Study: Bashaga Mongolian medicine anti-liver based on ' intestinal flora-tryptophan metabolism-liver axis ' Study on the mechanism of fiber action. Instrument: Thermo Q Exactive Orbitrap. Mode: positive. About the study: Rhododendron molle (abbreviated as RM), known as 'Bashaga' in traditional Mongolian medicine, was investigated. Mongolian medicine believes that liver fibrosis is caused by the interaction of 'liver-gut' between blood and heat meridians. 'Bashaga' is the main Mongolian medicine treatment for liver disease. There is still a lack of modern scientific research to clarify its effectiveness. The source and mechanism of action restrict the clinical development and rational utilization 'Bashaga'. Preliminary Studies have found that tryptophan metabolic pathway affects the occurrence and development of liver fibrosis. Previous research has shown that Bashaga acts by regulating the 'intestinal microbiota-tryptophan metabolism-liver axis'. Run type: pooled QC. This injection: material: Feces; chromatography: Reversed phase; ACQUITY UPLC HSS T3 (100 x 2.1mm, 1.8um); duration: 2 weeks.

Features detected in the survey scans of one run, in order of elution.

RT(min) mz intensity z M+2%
8.66 511.340 2.1e5 - -
8.66 165.091 2.0e5 - -
8.66 237.185 2.0e5 - -
8.66 326.269 2.0e5 - -
8.66 151.112 1.8e5 - -
8.66 145.101 1.7e5 - -
8.66 523.267 1.6e5 - -
8.66 429.372 1.5e5 - -
8.70 110.522 9.6e5 - -
8.70 515.278 9.3e5 - -
8.70 323.273 9.0e5 - -
8.70 429.319 7.0e5 - -
8.70 141.959 4.7e5 - -
8.70 397.310 4.6e5 - -
8.70 490.426 4.4e5 - -
8.70 228.232 4.1e5 - -
8.70 303.232 2.0e5 - -
8.70 228.008 1.7e5 - -
8.70 603.425 1.7e5 - -
8.74 285.243 1.5e6 - -
8.74 441.337 1.5e6 1 -
8.74 483.345 7.8e5 1 -
8.74 329.269 3.7e5 - -
8.74 413.305 2.8e5 - -
8.74 355.264 2.0e5 - -
8.74 447.290 1.6e5 - -
8.77 644.458 6.2e5 1 -
8.77 493.314 5.1e5 - -
8.81 443.316 1.1e6 1 -
8.81 377.269 6.2e5 - -
8.81 504.306 6.2e5 - -
8.84 335.258 2.0e6 - -
8.84 261.222 1.6e6 - -
8.84 600.432 1.5e6 1 -
8.84 441.261 1.3e6 1 -
8.84 403.246 1.2e6 2 -
8.84 399.326 1.0e6 1 -
8.84 357.300 9.5e5 - -
8.84 467.241 5.4e5 - -
8.84 339.289 5.4e5 - -
8.84 536.380 4.8e5 - -
8.84 243.211 4.7e5 - -
8.84 327.251 4.0e5 - -
8.84 325.237 2.5e5 - -
8.84 501.341 2.2e5 - -
8.84 806.488 1.9e5 - -
8.88 185.154 2.4e6 - -
8.88 227.201 2.3e6 - -
8.88 149.133 2.3e6 - -
8.88 191.180 2.2e6 1 -
8.88 209.190 2.2e6 - -
8.88 163.148 2.2e6 - -
8.88 195.175 2.2e6 - -
8.88 167.143 2.0e6 - -
8.88 396.205 2.0e6 - -
8.88 181.159 1.9e6 - -
8.88 171.138 1.9e6 - -
8.88 118.066 1.8e6 - -
8.88 135.117 1.8e6 - -
8.88 153.128 1.7e6 - -
8.88 481.293 1.6e6 - -
8.88 427.321 1.5e6 - -
8.88 157.123 1.5e6 - -
8.88 139.112 1.3e6 - -
8.88 437.222 1.2e6 - -
8.88 455.313 1.2e6 1 -
8.88 143.107 1.1e6 - -
8.88 349.274 1.1e6 1 -
8.88 241.216 1.0e6 - -
8.88 121.102 9.7e5 - -
8.88 223.206 9.0e5 - -
8.88 405.352 8.0e5 1 -
8.88 372.290 7.9e5 - -
8.88 205.195 7.6e5 - -
8.88 129.091 7.2e5 - -
8.88 125.096 7.1e5 - -
8.88 639.486 6.9e5 - -
8.88 207.175 6.4e5 - -
8.88 411.326 6.3e5 - -
8.88 395.223 6.2e5 - -
8.88 515.371 5.9e5 - -
8.88 177.128 5.4e5 - -
8.88 487.376 5.2e5 - -
8.88 291.232 5.1e5 - -
8.88 109.102 5.1e5 - -
8.88 123.117 4.8e5 - -
8.88 402.212 4.4e5 - -
8.88 832.525 4.4e5 1 -
8.88 374.727 4.2e5 - -
8.88 137.133 4.0e5 - -
8.88 399.271 3.8e5 - -
8.88 191.143 3.5e5 - -
8.88 307.227 3.5e5 - -
8.88 107.086 3.4e5 - -
8.88 119.086 3.3e5 - -
8.88 499.341 3.0e5 - -
8.88 505.350 3.0e5 - -
8.88 453.298 3.0e5 - -
8.88 463.243 2.7e5 - -
8.88 381.315 2.7e5 - -
8.88 471.346 2.6e5 - -
8.88 349.235 2.5e5 - -
8.88 417.244 2.5e5 - -
8.88 558.385 2.0e5 - -
8.88 459.309 2.0e5 - -
8.88 131.086 1.9e5 - -
8.88 475.252 1.8e5 - -
8.88 311.186 1.7e5 - -
8.92 556.405 2.1e6 1 -
8.92 697.522 2.0e6 - -
8.92 443.352 1.6e6 1 -
8.92 189.164 1.5e6 - -
8.92 203.143 1.3e6 - -
8.92 531.366 1.3e6 - -
8.92 497.360 1.1e6 1 -
8.92 647.449 8.7e5 - -
8.92 231.175 7.8e5 - -
8.92 175.148 7.7e5 - -
8.92 649.466 6.9e5 - -
8.92 193.159 5.8e5 - -
8.92 645.433 5.7e5 - -
8.92 147.117 5.4e5 - -
8.92 501.357 5.3e5 - -
8.92 173.133 4.8e5 - -
8.92 573.910 4.8e5 - -
8.92 133.101 4.7e5 - -
8.92 161.133 4.7e5 - -
8.92 159.117 4.3e5 - -
8.92 629.439 4.2e5 - -
8.92 499.376 4.0e5 - -
8.92 503.335 3.8e5 - -
8.92 627.423 3.6e5 - -
8.92 457.330 3.1e5 - -
8.92 445.277 2.9e5 - -
8.92 397.347 2.9e5 - -
8.92 557.382 2.6e5 - -
8.92 513.356 2.4e5 - -
8.92 309.242 2.2e5 - -
8.92 748.446 2.0e5 - -
8.95 245.190 1.7e6 - -
8.95 357.279 1.6e6 1 -
8.95 203.180 1.3e6 - -
8.95 313.252 1.2e6 - -
8.95 551.395 1.0e6 2 -
8.95 331.263 1.0e6 - -
8.95 259.206 9.8e5 - -
8.95 217.195 9.6e5 - -
8.95 468.384 9.4e5 - -
8.95 219.174 8.9e5 - -
8.95 465.298 6.8e5 - -
8.95 327.268 6.7e5 - -
8.95 215.180 6.6e5 - -
8.95 201.164 6.2e5 - -
8.95 375.290 5.8e5 - -
8.95 205.159 5.6e5 - -
8.95 233.190 5.5e5 - -
8.95 833.479 4.6e5 - -
8.95 345.281 4.3e5 - -
8.95 229.195 3.6e5 - -
8.95 187.148 3.3e5 - -
8.95 285.221 2.7e5 - -
8.95 491.374 2.6e5 - -
8.95 291.196 1.8e5 - -
8.95 512.416 1.6e5 - -
8.99 385.310 8.8e5 - -
8.99 405.299 8.7e5 1 -
8.99 417.300 4.3e5 - -
9.02 593.332 2.3e6 1 -
9.02 512.380 2.0e6 1 -
9.02 529.382 1.9e6 2 -
9.02 347.295 1.3e6 - -
9.02 531.860 4.6e5 - -
9.02 401.342 3.3e5 - -
9.02 155.994 2.6e5 - -
9.02 201.236 2.5e5 - -
9.02 891.575 2.4e5 1 -
9.06 607.455 2.2e6 - -
9.06 389.269 1.5e6 - -
9.06 487.834 1.4e6 - -
9.06 546.353 1.3e6 1 -
9.06 473.309 1.1e6 - -
9.06 509.847 8.8e5 - -
9.06 112.520 8.4e5 - -
9.06 476.843 7.2e5 - -
9.06 567.462 7.1e5 - -
9.06 263.158 6.9e5 - -
9.06 295.263 6.8e5 - -
9.06 529.335 4.9e5 - -
9.06 717.396 4.0e5 - -
9.06 186.222 3.8e5 - -
9.06 492.378 3.6e5 - -
9.06 542.317 3.5e5 - -
9.06 412.257 3.4e5 - -
9.06 870.064 3.2e5 - -
9.06 130.154 3.0e5 - -
9.06 327.290 2.7e5 - -
9.06 200.250 2.5e5 - -
9.06 316.184 2.5e5 - -
9.06 131.156 2.3e5 - -
9.06 148.133 2.2e5 - -
9.06 373.274 2.0e5 - -
9.06 519.405 1.9e5 - -
9.06 130.155 1.9e5 - -
9.06 191.107 1.8e5 - -
9.06 828.515 1.8e5 - -
9.06 171.993 1.7e5 - -
9.06 412.233 1.6e5 - -
9.06 670.364 1.6e5 - -
9.06 410.312 1.5e5 - -
9.09 428.152 1.5e6 - -
9.09 430.149 1.5e6 - -
9.09 310.274 1.4e6 - -
9.09 499.324 1.0e6 - -
9.09 508.340 5.6e5 - -
9.09 432.146 4.8e5 - -
9.09 165.091 4.6e5 - -
9.09 359.202 3.6e5 - -
9.09 111.017 1.7e5 - -
9.09 166.983 1.5e5 - -
9.13 123.079 1.3e6 - -
9.13 465.821 9.3e5 - -
9.13 454.830 6.5e5 - -
9.17 697.522 1.1e6 - -
9.17 429.283 1.1e6 - -
9.17 908.651 9.7e5 - -
9.17 675.541 5.1e5 - -
9.17 803.523 4.7e5 2 -
9.17 848.051 4.2e5 - -
9.17 826.039 3.1e5 - -
9.17 850.027 2.7e5 - -
9.17 828.015 2.6e5 - -
9.17 603.365 1.5e5 - -
9.17 179.986 1.5e5 - -
9.20 309.243 1.7e6 - -
9.20 394.204 1.6e6 - -
9.20 277.216 1.5e6 - -
9.20 443.808 1.4e6 2 -
9.20 411.326 1.3e6 1 -
9.20 321.240 1.1e6 - -
9.20 398.200 1.0e6 - -
9.20 437.231 7.8e5 - -
9.20 484.473 5.9e5 1 -
9.20 235.242 5.6e5 - -
9.20 402.290 4.0e5 - -
9.20 453.336 2.9e5 - -
9.20 759.497 2.7e5 - -
9.24 385.256 1.4e6 - -
9.24 432.267 1.1e6 2 -
9.24 421.794 9.7e5 - -
9.24 825.556 7.1e5 - -
9.24 311.258 5.6e5 - -
9.24 363.289 4.6e5 - -
9.24 179.143 4.6e5 - -
9.24 275.201 2.5e5 - -
9.24 100.013 1.8e5 - -
9.24 153.128 1.8e5 - -
9.24 439.342 1.6e5 - -
9.27 781.531 1.1e6 - -
9.27 257.190 1.0e6 - -
9.27 300.290 8.9e5 - -
9.27 307.227 6.7e5 - -
9.27 597.411 5.1e5 - -
9.27 179.180 4.4e5 - -
9.27 139.112 3.9e5 - -
9.27 151.112 3.5e5 - -
9.27 488.311 3.3e5 - -
9.27 341.305 3.0e5 - -
9.27 467.314 2.9e5 - -
9.27 165.164 2.7e5 - -
9.27 228.008 2.1e5 - -
9.31 195.175 2.4e6 - -
9.31 365.320 2.3e6 - -
9.31 175.148 2.2e6 - -
9.31 411.362 1.9e6 1 -
9.31 133.101 1.8e6 - -
9.31 149.133 1.7e6 - -
9.31 163.148 1.7e6 - -
9.31 205.159 1.7e6 - -
9.31 161.133 1.6e6 - -
9.31 191.180 1.6e6 - -
9.31 318.695 1.5e6 2 -
9.31 315.268 1.5e6 - -
9.31 147.117 1.5e6 - -
9.31 187.148 1.4e6 - -
9.31 118.066 1.4e6 - -
9.31 119.086 1.4e6 - -
9.31 234.198 1.2e6 - -
9.31 135.117 1.2e6 - -
9.31 159.117 1.2e6 - -
9.31 193.159 1.1e6 - -
9.31 121.102 1.1e6 - -
9.31 145.101 1.0e6 - -
9.31 261.221 1.0e6 - -
9.31 205.195 9.9e5 - -
9.31 109.102 9.6e5 - -
9.31 235.206 9.5e5 - -
9.31 501.340 9.3e5 - -
9.31 393.351 9.2e5 - -
9.31 173.133 8.4e5 - -
9.31 273.221 6.7e5 - -
9.31 131.086 6.1e5 - -
9.31 123.117 5.8e5 - -
9.31 257.226 5.5e5 - -
9.31 107.086 4.9e5 - -
9.31 111.081 4.8e5 - -
9.31 715.521 3.8e5 - -
9.31 105.070 3.8e5 - -
9.31 369.315 3.8e5 - -
9.31 299.238 3.3e5 - -
9.31 137.133 2.9e5 - -
9.31 508.357 2.8e5 - -
9.34 441.262 2.1e6 1 -
9.34 595.397 1.6e6 - -
9.34 737.503 1.4e6 1 -
9.34 428.152 1.2e6 - -
9.34 336.274 1.1e6 - -
9.34 631.454 1.1e6 1 -
9.34 341.230 9.3e5 - -
9.34 629.439 8.2e5 - -
9.34 647.450 7.1e5 - -
9.34 531.366 5.0e5 - -
9.34 463.243 4.2e5 - -
9.34 627.423 3.8e5 - -
9.34 158.191 1.7e5 - -
9.38 499.324 2.4e6 - -
9.38 693.476 2.2e6 1 -
9.38 497.360 1.6e6 1 -
9.38 501.356 1.2e6 - -
9.38 492.378 9.1e5 - -
9.38 525.340 8.9e5 - -
9.38 479.277 8.3e5 - -
9.38 661.464 8.0e5 - -
9.38 775.438 7.5e5 - -
9.38 293.211 5.2e5 - -
9.38 805.484 4.1e5 - -
9.38 671.494 3.8e5 - -
9.38 484.275 2.8e5 - -
9.38 513.356 2.8e5 - -
9.38 461.363 2.6e5 - -
9.38 797.419 2.6e5 - -
9.38 543.367 2.5e5 - -
9.38 891.521 2.2e5 - -
9.38 111.985 1.9e5 - -
9.42 317.269 2.3e6 - -
9.42 550.387 2.2e6 1 -
9.42 110.522 1.4e6 - -
9.42 429.337 1.1e6 - -
9.42 403.357 9.7e5 - -
9.42 406.332 8.0e5 - -
9.42 182.022 1.5e5 - -
9.45 481.366 1.5e6 - -
9.45 280.264 1.2e6 1 -
9.45 112.520 7.5e5 - -
9.45 255.232 6.5e5 - -
9.45 702.500 5.8e5 - -
9.45 490.362 5.2e5 - -
9.45 391.285 2.4e5 - -
9.45 131.156 1.9e5 - -
9.45 716.442 1.5e5 - -
9.49 455.352 2.5e6 - -
9.49 437.363 1.9e6 1 -
9.49 269.248 1.6e6 - -
9.49 561.397 1.4e6 - -
9.49 605.423 1.2e6 1 -
9.49 658.473 1.1e6 - -
9.49 237.221 9.0e5 - -
9.49 269.284 7.9e5 - -
9.49 397.310 7.4e5 - -
9.49 307.263 7.4e5 - -
9.49 583.442 5.3e5 - -
9.49 219.211 4.4e5 - -
9.49 481.329 2.9e5 - -
9.49 776.440 2.8e5 - -
9.52 391.321 1.7e6 1 -
9.52 358.295 6.5e5 - -
9.52 373.310 6.1e5 - -
9.52 453.262 4.1e5 - -
9.52 165.991 2.2e5 - -
9.56 411.362 2.1e6 1 -
9.56 614.447 1.8e6 1 -
9.56 393.352 1.2e6 - -
9.56 517.371 1.1e6 - -
9.56 388.222 8.9e5 2 -
9.56 353.267 6.2e5 - -
9.56 417.336 5.0e5 - -
9.56 307.227 4.8e5 - -
9.56 475.286 3.4e5 - -
9.56 413.342 3.0e5 - -
9.56 331.207 2.6e5 - -
9.56 446.265 2.4e5 - -
9.56 465.821 2.4e5 - -
9.56 471.273 2.4e5 - -
9.56 114.128 2.2e5 - -
9.56 108.023 2.1e5 - -
9.56 228.232 2.0e5 - -
9.56 208.021 1.9e5 - -
9.56 130.522 1.7e5 - -
9.60 569.384 1.8e6 1 -
9.60 425.342 1.5e6 1 -
9.60 473.345 1.4e6 - -
